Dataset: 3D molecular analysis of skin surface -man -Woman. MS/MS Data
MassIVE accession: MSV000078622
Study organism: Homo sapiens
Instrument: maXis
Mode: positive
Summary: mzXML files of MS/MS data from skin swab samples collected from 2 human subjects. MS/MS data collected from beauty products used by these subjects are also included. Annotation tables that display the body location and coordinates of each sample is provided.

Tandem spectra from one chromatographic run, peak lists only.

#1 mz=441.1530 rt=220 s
mz_values = np.array([121.062, 146.094, 149.061, 155.046, 188.097, 189.045, 191.128, 199.093, 202.090, 210.118, 231.135, 235.156, 251.071, 251.163, 254.136, 289.040, 294.028, 306.019, 318.137, 323.047, 325.100, 337.348, 340.132, 365.140, 380.195, 388.066, 400.111, 411.125, 420.278, 425.225, 438.196, 438.275, 439.228, 439.264, 439.367, 441.153])
intensity_values = np.array([9, 12, 8, 10, 10, 8, 12, 11, 9, 8, 9, 12, 10, 10, 9, 8, 8, 8, 12, 10, 11, 9, 9, 9, 9, 12, 9, 10, 8, 9, 9, 12, 15, 15, 8, 100])

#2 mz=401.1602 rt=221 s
mz_values = np.array([121.098, 149.058, 151.065, 163.039, 167.068, 167.084, 186.061, 197.083, 198.828, 217.084, 219.085, 221.102, 226.056, 226.152, 231.105, 232.080, 252.043, 271.052, 278.052, 286.285, 291.104, 303.102, 311.123, 317.115, 329.108, 330.108, 331.116, 333.114, 340.951, 342.117, 351.105, 352.120, 365.247, 383.148, 399.174, 401.165])
intensity_values = np.array([40, 33, 33, 37, 34, 38, 33, 57, 36, 40, 35, 43, 37, 34, 57, 47, 42, 50, 38, 43, 40, 34, 38, 40, 35, 35, 37, 37, 43, 37, 39, 39, 36, 55, 47, 100])

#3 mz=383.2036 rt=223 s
mz_values = np.array([127.103, 129.968, 165.090, 187.137, 205.069, 217.031, 217.835, 218.047, 221.134, 225.113, 237.051, 255.175, 267.017, 267.115, 281.133, 295.199, 309.097, 325.197, 338.109, 341.234, 343.034, 347.096, 351.086, 351.112, 363.211, 381.181, 381.227, 381.329, 383.206])
intensity_values = np.array([35, 39, 17, 28, 31, 31, 35, 29, 36, 34, 41, 33, 20, 32, 35, 43, 35, 22, 31, 42, 37, 31, 31, 27, 24, 73, 36, 9, 100])

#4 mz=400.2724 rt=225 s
mz_values = np.array([107.046, 131.100, 137.097, 144.100, 147.041, 155.100, 167.069, 173.071, 178.966, 179.099, 221.134, 239.136, 240.177, 247.089, 249.045, 263.164, 265.167, 317.091, 317.895, 323.185, 336.092, 339.120, 341.072, 341.192, 356.100, 363.203, 368.723, 382.387, 383.165, 383.232, 398.238, 400.269])
intensity_values = np.array([14, 22, 21, 19, 19, 14, 23, 13, 14, 18, 22, 15, 15, 13, 18, 15, 21, 11, 24, 17, 11, 7, 6, 13, 22, 15, 6, 3, 13, 8, 13, 100])

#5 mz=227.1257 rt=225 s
mz_values = np.array([107.039, 111.962, 121.060, 129.087, 130.079, 134.989, 144.990, 145.931, 151.038, 151.114, 152.138, 163.115, 181.113, 190.125, 193.067, 209.120, 209.205, 210.120, 211.954, 216.761, 216.858, 216.914, 227.129])
intensity_values = np.array([14, 25, 33, 43, 29, 13, 43, 35, 37, 34, 31, 23, 33, 22, 36, 100, 10, 33, 12, 17, 30, 16, 29])

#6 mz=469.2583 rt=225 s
mz_values = np.array([87.040, 102.068, 131.082, 155.096, 158.071, 161.055, 177.106, 188.102, 192.075, 199.126, 212.128, 226.068, 239.139, 254.133, 265.157, 267.154, 273.149, 283.146, 324.185, 331.203, 339.710, 341.065, 350.121, 370.204, 380.051, 387.079, 443.205, 449.245, 467.179, 467.261, 467.665])
intensity_values = np.array([34, 33, 32, 35, 44, 35, 30, 32, 28, 32, 33, 30, 35, 44, 52, 30, 28, 28, 35, 34, 32, 34, 41, 32, 36, 34, 30, 30, 33, 100, 32])

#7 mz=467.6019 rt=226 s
mz_values = np.array([133.088, 157.002, 166.082, 171.102, 175.095, 188.102, 189.105, 190.117, 193.111, 199.121, 212.137, 243.141, 256.158, 257.810, 258.975, 265.163, 287.121, 295.182, 324.182, 338.072, 348.094, 352.190, 389.176, 441.254, 460.266, 460.753, 461.749, 461.933, 461.967, 462.280, 462.733, 465.244, 465.280, 465.846, 465.941])
intensity_values = np.array([46, 41, 82, 44, 45, 54, 48, 39, 39, 100, 54, 43, 46, 54, 39, 39, 41, 43, 47, 39, 46, 43, 39, 39, 39, 40, 50, 43, 40, 46, 57, 75, 56, 39, 52])

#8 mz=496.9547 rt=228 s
mz_values = np.array([133.083, 197.136, 210.113, 221.140, 232.126, 236.044, 254.140, 269.086, 270.158, 279.813, 293.144, 298.157, 302.181, 309.153, 322.929, 372.232, 384.140, 416.736, 439.084, 474.953, 478.242, 482.298, 482.762, 489.026, 489.268, 491.269, 492.155, 494.927, 495.274, 496.957])
intensity_values = np.array([63, 33, 43, 100, 36, 36, 39, 31, 39, 34, 41, 41, 39, 37, 34, 34, 30, 33, 30, 31, 30, 31, 34, 52, 39, 40, 41, 31, 54, 41])

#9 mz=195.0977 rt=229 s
mz_values = np.array([84.879, 105.062, 133.083, 133.104, 135.002, 139.014, 146.990, 150.964, 152.060, 152.964, 155.003, 161.057, 162.052, 167.065, 177.121, 179.103, 193.083, 193.131, 195.097])
intensity_values = np.array([18, 26, 40, 19, 26, 15, 14, 17, 19, 18, 21, 18, 21, 19, 14, 23, 16, 28, 100])

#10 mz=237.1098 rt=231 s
mz_values = np.array([99.982, 106.041, 106.061, 124.969, 136.173, 137.010, 151.074, 160.061, 161.095, 201.087, 204.978, 205.080, 207.092, 217.125, 223.133, 235.134, 237.110])
intensity_values = np.array([15, 15, 29, 12, 3, 22, 15, 7, 14, 17, 16, 18, 27, 17, 8, 14, 100])

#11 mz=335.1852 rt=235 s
mz_values = np.array([107.083, 107.960, 137.057, 177.083, 181.081, 192.202, 207.066, 212.076, 244.092, 246.882, 253.717, 255.219, 261.817, 264.040, 272.081, 277.094, 277.906, 278.158, 287.067, 291.073, 296.130, 304.100, 318.144, 327.767, 333.161, 333.199, 335.182])
intensity_values = np.array([11, 10, 8, 7, 8, 7, 7, 11, 10, 6, 1, 6, 12, 10, 12, 2, 11, 3, 20, 10, 6, 11, 9, 9, 10, 12, 100])

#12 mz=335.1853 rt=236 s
mz_values = np.array([109.098, 133.083, 135.040, 135.077, 137.057, 139.070, 167.074, 177.105, 181.121, 192.040, 208.133, 208.224, 217.119, 277.034, 278.271, 279.208, 282.142, 289.086, 291.854, 318.183, 326.012, 333.128, 333.169, 333.197, 333.667, 335.183])
intensity_values = np.array([11, 11, 11, 15, 14, 7, 11, 12, 10, 11, 13, 12, 11, 10, 6, 12, 7, 13, 11, 9, 15, 8, 14, 18, 14, 100])
